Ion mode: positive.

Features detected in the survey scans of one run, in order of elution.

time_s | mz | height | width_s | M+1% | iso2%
620 | 178.123 | 1.6e5 | 93 | - | -
620 | 224.128 | 1.1e5 | 513 | - | -
620 | 652.052 | 9.6e4 | 21 | - | -
620 | 290.269 | 8.8e4 | 157 | - | -
620 | 322.017 | 8.6e4 | 22 | - | -
620 | 616.151 | 6.5e4 | 12 | - | -
620 | 326.052 | 5.8e4 | 9 | - | -
620 | 155.045 | 4.7e4 | 24 | - | -
622 | 210.061 | 3.2e5 | 19 | - | -
622 | 184.138 | 1.5e5 | 18 | - | -
622 | 292.113 | 1.1e5 | 26 | - | -
622 | 205.045 | 1.1e5 | 15 | - | -
622 | 262.151 | 5.1e4 | 15 | - | -
623 | 136.062 | 3.7e5 | 53 | - | -
623 | 757.087 | 2.2e5 | 13 | 31 | 23
623 | 184.005 | 1.1e5 | 18 | - | -
623 | 633.068 | 6.4e4 | 12 | - | -
623 | 857.123 | 4.5e4 | 7 | - | -
625 | 340.027 | 4.5e5 | 37 | - | -
625 | 192.050 | 2.0e5 | 22 | - | -
625 | 203.066 | 1.8e5 | 24 | - | -
625 | 101.071 | 9.9e4 | 60 | - | -
625 | 260.076 | 8.6e4 | 18 | - | -
625 | 130.045 | 8.0e4 | 18 | - | -
625 | 428.083 | 7.2e4 | 17 | - | -
625 | 259.105 | 7.1e4 | 17 | - | -
625 | 164.143 | 5.4e4 | 68 | - | -
625 | 284.196 | 5.4e4 | 41 | - | -
625 | 319.077 | 5.2e4 | 18 | - | -
625 | 412.089 | 5.1e4 | 18 | - | -
625 | 417.044 | 4.3e4 | 24 | - | -
626 | 275.087 | 5.1e5 | 12 | 12 | -
626 | 251.041 | 3.6e5 | 15 | - | -
626 | 248.042 | 2.1e5 | 14 | - | -
626 | 88.112 | 1.8e5 | 90 | - | -
626 | 235.092 | 1.5e5 | 20 | - | -
626 | 233.027 | 1.2e5 | 17 | - | -
626 | 442.099 | 1.2e5 | 48 | - | -
626 | 204.134 | 7.9e4 | 24 | - | -
626 | 276.118 | 6.2e4 | 16 | - | -
626 | 424.089 | 6.0e4 | 38 | - | -
626 | 235.056 | 5.2e4 | 24 | - | -
626 | 263.013 | 4.4e4 | 20 | - | -
626 | 243.027 | 4.4e4 | 14 | - | -
626 | 77.027 | 4.2e4 | 9 | - | -
628 | 271.027 | 3.6e5 | 14 | - | -
628 | 277.139 | 1.5e5 | 11 | - | -
628 | 287.001 | 8.1e4 | 14 | - | -
628 | 347.167 | 6.9e4 | 12 | - | -
628 | 250.044 | 6.8e4 | 12 | - | -
628 | 174.998 | 6.8e4 | 24 | - | -
628 | 315.079 | 6.7e4 | 18 | - | -
628 | 236.998 | 6.2e4 | 21 | - | -
628 | 234.145 | 4.1e4 | 15 | - | -
629 | 213.048 | 1.3e5 | 29 | - | -
631 | 232.140 | 2.6e5 | 18 | - | -
631 | 255.008 | 1.9e5 | 17 | - | -
631 | 365.068 | 1.3e5 | 29 | - | -
631 | 324.092 | 8.7e4 | 29 | - | -
631 | 360.113 | 8.1e4 | 26 | - | -
631 | 248.076 | 7.5e4 | 39 | - | -
631 | 268.103 | 6.5e4 | 24 | - | -
631 | 383.039 | 5.7e4 | 24 | - | -
631 | 537.166 | 4.6e4 | 79 | - | -
631 | 291.082 | 4.6e4 | 21 | - | -
631 | 351.048 | 4.2e4 | 12 | - | -
631 | 321.092 | 4.2e4 | 65 | - | -
632 | 92.071 | 5.0e4 | 35 | - | -
632 | 492.008 | 4.7e4 | 14 | - | -
632 | 465.065 | 4.3e4 | 33 | - | -
635 | 204.050 | 5.7e4 | 23 | - | -
635 | 142.027 | 4.2e4 | 17 | - | -
635 | 273.071 | 4.2e4 | 15 | - | -
637 | 129.139 | 8.1e4 | 23 | - | -
637 | 209.003 | 7.6e4 | 15 | - | -
637 | 414.076 | 4.4e4 | 12 | - | -
638 | 330.073 | 1.6e5 | 21 | - | -
638 | 221.003 | 6.6e4 | 14 | - | -
638 | 164.085 | 6.0e4 | 27 | - | -
638 | 285.105 | 5.1e4 | 12 | - | -
638 | 243.058 | 4.5e4 | 11 | - | -
640 | 146.165 | 3.5e5 | 24 | 8 | -
640 | 231.011 | 2.6e5 | 20 | - | -
640 | 221.077 | 2.6e5 | 17 | - | -
640 | 262.103 | 1.7e5 | 27 | - | -
640 | 194.118 | 1.2e5 | 256 | - | -
640 | 319.161 | 1.2e5 | 12 | - | -
640 | 190.107 | 9.4e4 | 159 | - | -
640 | 868.137 | 8.8e4 | 15 | - | -
640 | 263.109 | 8.3e4 | 12 | - | -
640 | 261.121 | 6.1e4 | 17 | - | -
640 | 176.092 | 4.3e4 | 41 | - | -
641 | 270.148 | 4.4e5 | 26 | 10 | -
641 | 84.044 | 4.3e5 | 9 | - | -
641 | 290.145 | 3.5e5 | 11 | 10 | -
641 | 70.065 | 1.1e5 | 12 | - | -
641 | 264.121 | 8.7e4 | 12 | - | -
641 | 89.107 | 7.9e4 | 24 | - | -
641 | 176.139 | 7.8e4 | 63 | - | -
641 | 245.057 | 5.8e4 | 12 | - | -
641 | 178.159 | 5.0e4 | 84 | - | -
641 | 473.264 | 4.5e4 | 57 | - | -
641 | 246.116 | 4.2e4 | 6 | - | -
643 | 307.026 | 6.4e4 | 12 | - | -
643 | 246.001 | 4.8e4 | 29 | - | -
643 | 449.337 | 4.5e4 | 62 | - | -
643 | 338.076 | 4.2e4 | 14 | - | -
643 | 379.071 | 4.1e4 | 12 | - | -
643 | 119.082 | 4.0e4 | 38 | - | -
645 | 335.073 | 3.7e5 | 12 | 12 | -
645 | 234.077 | 3.5e5 | 20 | - | -
645 | 232.043 | 3.1e5 | 17 | - | -
645 | 248.087 | 1.9e5 | 14 | - | -
645 | 230.027 | 1.8e5 | 17 | - | -
645 | 262.139 | 1.5e5 | 14 | - | -
645 | 387.070 | 1.5e5 | 12 | - | -
645 | 281.030 | 1.5e5 | 14 | - | -
645 | 214.032 | 1.3e5 | 17 | - | -
645 | 357.055 | 1.2e5 | 11 | - | -
645 | 391.101 | 1.0e5 | 11 | - | -
645 | 250.051 | 8.3e4 | 30 | - | -
645 | 285.093 | 7.1e4 | 15 | - | -
645 | 301.052 | 6.5e4 | 20 | - | -
645 | 386.146 | 5.1e4 | 9 | - | -
645 | 386.074 | 4.6e4 | 12 | - | -
646 | 244.079 | 4.6e5 | 12 | 8 | -
646 | 304.161 | 1.1e5 | 14 | - | -
646 | 355.027 | 7.7e4 | 15 | - | -
646 | 160.060 | 6.2e4 | 74 | - | -
646 | 382.114 | 5.9e4 | 14 | - | -
646 | 289.054 | 4.0e4 | 29 | - | -
648 | 244.066 | 5.3e4 | 17 | - | -
648 | 305.109 | 4.2e4 | 9 | - | -
649 | 322.070 | 2.4e5 | 11 | 13 | -
649 | 149.056 | 2.1e5 | 38 | - | -
649 | 339.096 | 1.4e5 | 11 | - | -
649 | 260.197 | 8.4e4 | 17 | - | -
651 | 247.042 | 9.4e4 | 14 | - | -
651 | 150.998 | 7.7e4 | 15 | - | -
651 | 500.023 | 5.3e4 | 17 | - | -
651 | 341.011 | 4.0e4 | 8 | - | -
652 | 418.059 | 9.8e4 | 11 | - | -
652 | 222.982 | 6.4e4 | 11 | - | -
652 | 246.061 | 4.9e4 | 17 | - | -
654 | 347.058 | 1.7e5 | 26 | - | -
654 | 142.948 | 8.2e4 | 12 | - | -
654 | 905.645 | 6.5e4 | 8 | - | -
654 | 276.155 | 4.9e4 | 14 | - | -
654 | 178.993 | 4.1e4 | 8 | - | -
655 | 175.181 | 5.5e4 | 53 | - | -
657 | 823.928 | 1.4e5 | 20 | - | -
657 | 823.427 | 8.1e4 | 29 | - | -
657 | 710.034 | 7.6e4 | 9 | - | -
657 | 824.261 | 6.7e4 | 30 | - | -
657 | 996.510 | 6.4e4 | 8 | - | -
657 | 712.030 | 5.0e4 | 6 | - | -
658 | 531.981 | 1.5e5 | 6 | - | -
658 | 551.969 | 4.7e4 | 6 | - | -
660 | 627.948 | 1.6e5 | 25 | - | -
660 | 551.954 | 6.4e4 | 21 | - | -
660 | 827.088 | 4.8e4 | 15 | - | -
661 | 184.067 | 1.0e5 | 37 | - | -
661 | 567.969 | 1.0e5 | 12 | - | -
661 | 629.943 | 9.4e4 | 22 | - | -
661 | 370.134 | 4.9e4 | 11 | - | -
663 | 706.224 | 3.9e5 | 25 | - | -
663 | 261.071 | 3.0e5 | 12 | 11 | -
663 | 617.696 | 1.1e5 | 30 | - | -
663 | 139.018 | 1.1e5 | 19 | - | -
663 | 273.037 | 9.8e4 | 18 | - | -
663 | 767.006 | 8.3e4 | 36 | - | -
663 | 988.313 | 7.5e4 | 33 | - | -
663 | 413.103 | 7.2e4 | 23 | - | -
663 | 988.713 | 6.7e4 | 27 | - | -
663 | 988.513 | 5.9e4 | 21 | - | -
663 | 829.255 | 5.4e4 | 7 | - | -
663 | 227.055 | 5.0e4 | 10 | - | -
663 | 360.139 | 4.2e4 | 20 | - | -
664 | 342.102 | 3.4e5 | 16 | 11 | -
664 | 705.938 | 2.9e5 | 25 | 14 | -
664 | 617.822 | 2.6e5 | 30 | 109 | -
664 | 383.115 | 2.1e5 | 15 | - | -
664 | 205.082 | 1.5e5 | 13 | - | -
664 | 380.111 | 1.5e5 | 12 | - | -
664 | 706.653 | 1.4e5 | 30 | - | -
664 | 832.089 | 1.3e5 | 9 | - | -
664 | 278.087 | 1.3e5 | 16 | - | -
664 | 766.698 | 1.1e5 | 31 | - | -
664 | 906.373 | 1.1e5 | 9 | - | -
664 | 546.999 | 1.1e5 | 18 | - | -
664 | 618.698 | 1.1e5 | 13 | - | -
664 | 996.407 | 1.1e5 | 16 | - | -
664 | 766.852 | 9.1e4 | 33 | - | -
664 | 618.573 | 7.6e4 | 25 | - | -
664 | 591.004 | 6.9e4 | 16 | - | -
664 | 200.055 | 6.8e4 | 13 | - | -
664 | 548.994 | 6.1e4 | 19 | - | -
664 | 823.259 | 5.9e4 | 26 | - | -
664 | 97.991 | 5.9e4 | 28 | - | -
664 | 212.084 | 5.4e4 | 25 | - | -
664 | 240.142 | 5.3e4 | 49 | - | -
664 | 319.077 | 5.3e4 | 13 | - | -
664 | 563.922 | 5.2e4 | 13 | - | -
664 | 767.161 | 5.1e4 | 7 | - | -
664 | 755.964 | 5.1e4 | 24 | - | -
664 | 182.045 | 5.0e4 | 12 | - | -
664 | 274.055 | 4.6e4 | 10 | - | -
664 | 212.087 | 4.2e4 | 13 | - | -
664 | 426.122 | 4.2e4 | 10 | - | -
666 | 618.072 | 3.7e5 | 33 | - | -
666 | 830.340 | 1.7e5 | 33 | - | -
666 | 906.189 | 1.1e5 | 19 | - | -
666 | 589.009 | 9.4e4 | 16 | - | -
666 | 324.092 | 9.0e4 | 16 | - | -
666 | 311.095 | 8.3e4 | 132 | - | -
666 | 163.071 | 8.0e4 | 41 | - | -
666 | 706.797 | 7.1e4 | 30 | - | -
666 | 987.914 | 4.4e4 | 24 | - | -
666 | 562.919 | 4.4e4 | 12 | - | -
666 | 628.949 | 4.2e4 | 18 | - | -
667 | 617.947 | 4.1e5 | 25 | - | -
667 | 905.916 | 1.7e5 | 28 | - | -
667 | 706.510 | 1.6e5 | 37 | - | -
667 | 905.825 | 1.6e5 | 27 | - | -
667 | 601.952 | 1.1e5 | 18 | - | -
667 | 759.974 | 1.0e5 | 36 | 43 | -
667 | 527.024 | 8.9e4 | 16 | - | -
667 | 988.112 | 7.5e4 | 28 | - | -
667 | 603.946 | 5.1e4 | 16 | - | -
667 | 219.050 | 4.8e4 | 10 | - | -
667 | 301.066 | 4.0e4 | 36 | - | -
669 | 830.591 | 3.1e5 | 30 | - | -
669 | 224.076 | 2.7e5 | 28 | - | -
669 | 830.424 | 2.4e5 | 25 | 94 | -
669 | 192.050 | 1.9e5 | 25 | - | -
669 | 823.594 | 1.4e5 | 21 | 71 | -
669 | 823.762 | 1.1e5 | 33 | 94 | -
669 | 766.930 | 9.3e4 | 19 | - | -
669 | 349.087 | 9.1e4 | 16 | - | -
669 | 560.924 | 8.5e4 | 19 | - | -
669 | 165.051 | 8.1e4 | 21 | - | -
669 | 144.029 | 7.0e4 | 40 | - | -
669 | 294.081 | 6.9e4 | 31 | - | -
669 | 410.122 | 6.1e4 | 9 | - | -
669 | 712.220 | 5.8e4 | 9 | - | -
669 | 249.060 | 4.9e4 | 12 | - | -
669 | 81.998 | 4.8e4 | 13 | - | -
669 | 319.029 | 4.5e4 | 34 | - | -
669 | 565.917 | 4.0e4 | 16 | - | -
669 | 162.040 | 4.0e4 | 9 | - | -
670 | 348.070 | 3.6e5 | 25 | 11 | 37
670 | 830.507 | 3.3e5 | 28 | 77 | -
670 | 706.081 | 3.2e5 | 33 | - | -
670 | 618.197 | 3.0e5 | 36 | - | -
670 | 830.674 | 2.9e5 | 13 | - | -
670 | 706.367 | 2.7e5 | 28 | - | -
670 | 288.071 | 2.5e5 | 22 | 14 | -
670 | 84.044 | 2.4e5 | 27 | - | -
670 | 190.035 | 2.0e5 | 22 | - | -
670 | 906.008 | 1.7e5 | 10 | - | -
670 | 525.030 | 1.6e5 | 21 | - | -
670 | 618.448 | 1.5e5 | 28 | - | -
670 | 906.099 | 1.4e5 | 22 | - | -
670 | 137.059 | 1.4e5 | 18 | - | -
670 | 208.045 | 1.4e5 | 27 | - | -
670 | 766.621 | 1.2e5 | 16 | - | -
670 | 905.734 | 1.2e5 | 27 | - | -
670 | 191.019 | 1.1e5 | 21 | - | -
670 | 97.029 | 1.1e5 | 19 | - | -
670 | 620.071 | 1.1e5 | 18 | - | -
670 | 172.116 | 1.0e5 | 57 | - | -
670 | 266.088 | 1.0e5 | 49 | - | -
670 | 454.997 | 9.9e4 | 22 | - | -
670 | 463.112 | 8.9e4 | 21 | - | -
670 | 200.040 | 8.7e4 | 21 | - | -
670 | 241.067 | 8.5e4 | 18 | - | -
670 | 305.050 | 7.6e4 | 16 | - | -
670 | 276.071 | 6.7e4 | 25 | - | -
670 | 832.175 | 6.5e4 | 22 | - | -
670 | 257.044 | 6.3e4 | 12 | - | -
670 | 567.062 | 6.1e4 | 13 | - | -
670 | 216.018 | 6.0e4 | 16 | - | -
670 | 97.027 | 5.9e4 | 21 | - | -
670 | 213.094 | 5.8e4 | 34 | - | -
670 | 173.056 | 5.6e4 | 34 | - | -
670 | 545.960 | 5.5e4 | 30 | - | -
670 | 768.160 | 5.2e4 | 22 | - | -
670 | 184.085 | 4.9e4 | 21 | - | -
670 | 437.092 | 4.8e4 | 21 | - | -
670 | 291.082 | 4.7e4 | 22 | - | -
670 | 146.045 | 4.6e4 | 25 | - | -
670 | 708.938 | 4.5e4 | 12 | - | -
670 | 333.086 | 4.2e4 | 51 | - | -
670 | 313.051 | 4.2e4 | 10 | - | -
670 | 388.108 | 4.1e4 | 7 | - | -
672 | 207.061 | 3.5e5 | 15 | - | -
672 | 233.077 | 1.5e5 | 142 | - | -
672 | 753.970 | 1.3e5 | 19 | 21 | -
672 | 705.795 | 1.0e5 | 28 | - | -
672 | 831.756 | 9.3e4 | 16 | 59 | -
672 | 906.280 | 9.0e4 | 46 | - | -
672 | 231.061 | 8.2e4 | 28 | - | -
672 | 708.223 | 7.8e4 | 13 | - | -
672 | 907.461 | 7.4e4 | 15 | - | -
672 | 620.197 | 6.4e4 | 27 | - | -
672 | 568.059 | 6.1e4 | 15 | - | -
672 | 332.061 | 5.1e4 | 19 | - | -
672 | 351.103 | 5.0e4 | 12 | - | -
672 | 426.091 | 4.3e4 | 9 | - | -
673 | 423.032 | 4.6e5 | 16 | 13 | -
673 | 239.139 | 2.9e5 | 102 | - | -
673 | 225.072 | 1.8e5 | 24 | - | -
673 | 619.821 | 1.0e5 | 13 | 58 | -
673 | 708.509 | 9.3e4 | 30 | - | -
673 | 831.007 | 8.9e4 | 31 | - | -
673 | 761.970 | 6.9e4 | 28 | - | -
673 | 228.123 | 6.8e4 | 56 | - | -
673 | 382.097 | 6.6e4 | 21 | - | -
673 | 768.005 | 6.2e4 | 18 | - | -
673 | 683.070 | 5.0e4 | 12 | - | -
673 | 912.004 | 4.8e4 | 10 | - | -
673 | 188.055 | 4.5e4 | 30 | - | -
673 | 892.289 | 4.1e4 | 12 | - | -
673 | 365.082 | 4.1e4 | 18 | - | -
673 | 284.294 | 4.0e4 | 24 | - | -
675 | 214.091 | 3.8e5 | 46 | 12 | -
675 | 422.035 | 3.4e5 | 16 | - | -
675 | 340.087 | 2.7e5 | 18 | 13 | -
675 | 484.129 | 1.6e5 | 37 | 30 | -
675 | 831.923 | 9.6e4 | 37 | - | -
675 | 206.066 | 7.9e4 | 36 | - | -
675 | 913.002 | 7.3e4 | 9 | - | -
675 | 176.038 | 6.1e4 | 15 | - | -
675 | 336.056 | 5.9e4 | 45 | - | -
675 | 708.796 | 5.6e4 | 22 | - | -
675 | 345.043 | 4.8e4 | 37 | - | -
676 | 83.060 | 3.5e5 | 102 | - | -
676 | 441.067 | 3.1e5 | 39 | - | -
676 | 366.096 | 2.9e5 | 16 | - | -
676 | 191.066 | 2.8e5 | 18 | - | -
676 | 369.100 | 2.7e5 | 12 | - | -
676 | 333.045 | 2.1e5 | 48 | - | -
676 | 481.123 | 1.6e5 | 16 | - | -
676 | 590.041 | 1.4e5 | 15 | - | -
676 | 708.366 | 9.6e4 | 34 | - | -
676 | 279.071 | 8.7e4 | 21 | - | -
676 | 476.033 | 8.5e4 | 31 | - | -
676 | 907.552 | 8.1e4 | 9 | - | -
676 | 281.099 | 7.9e4 | 54 | - | -
676 | 356.058 | 7.0e4 | 15 | - | -
676 | 214.099 | 6.8e4 | 34 | - | -
676 | 364.066 | 6.5e4 | 21 | - | -
676 | 322.077 | 5.7e4 | 12 | - | -
676 | 462.978 | 5.1e4 | 29 | - | -
676 | 313.175 | 4.4e4 | 88 | - | -
676 | 193.134 | 3.9e4 | 89 | - | -
678 | 174.040 | 2.5e5 | 27 | - | -
678 | 261.060 | 1.6e5 | 18 | - | -
678 | 303.047 | 1.2e5 | 15 | - | -
678 | 351.066 | 1.1e5 | 18 | - | -
678 | 766.543 | 9.5e4 | 27 | - | -
678 | 296.097 | 8.7e4 | 18 | - | -
678 | 458.022 | 8.4e4 | 24 | - | -
678 | 589.044 | 8.1e4 | 18 | - | -
678 | 831.673 | 7.9e4 | 24 | 158 | -
678 | 708.652 | 7.5e4 | 19 | - | -
678 | 381.082 | 5.4e4 | 21 | - | -
678 | 427.988 | 5.2e4 | 18 | - | -
678 | 538.084 | 5.0e4 | 6 | - | -
678 | 367.056 | 4.1e4 | 10 | - | -
678 | 268.082 | 4.0e4 | 47 | - | -
679 | 382.078 | 2.1e5 | 21 | - | -
679 | 292.118 | 1.9e5 | 15 | - | -
679 | 766.775 | 1.4e5 | 18 | - | -
679 | 830.257 | 9.2e4 | 21 | - | -
679 | 163.075 | 5.9e4 | 53 | - | -
679 | 512.122 | 5.5e4 | 13 | - | -
679 | 334.089 | 4.6e4 | 22 | - | -
679 | 426.068 | 4.1e4 | 13 | - | -
681 | 619.946 | 1.0e5 | 24 | - | -
681 | 289.114 | 7.5e4 | 18 | - | -
681 | 530.133 | 7.1e4 | 13 | - | -
681 | 767.083 | 6.8e4 | 22 | - | -
681 | 301.053 | 6.1e4 | 16 | - | -
681 | 254.087 | 4.5e4 | 45 | - | -
681 | 283.093 | 4.3e4 | 47 | - | -
682 | 830.925 | 1.4e5 | 18 | - | -
682 | 621.693 | 1.2e5 | 36 | - | -
682 | 829.089 | 5.9e4 | 48 | - | -
682 | 261.037 | 4.4e4 | 13 | - | -
683 | 159.040 | 3.2e5 | 13 | - | -
683 | 489.085 | 1.3e5 | 56 | 22 | -
683 | 132.042 | 5.3e4 | 10 | - | -
683 | 243.026 | 4.9e4 | 9 | - | -
683 | 480.989 | 4.6e4 | 29 | - | -
683 | 157.061 | 4.1e4 | 13 | - | -
685 | 160.037 | 4.5e5 | 12 | - | -
685 | 431.102 | 3.3e5 | 12 | - | -
685 | 529.987 | 2.7e5 | 40 | - | -
685 | 88.039 | 2.5e5 | 16 | - | -
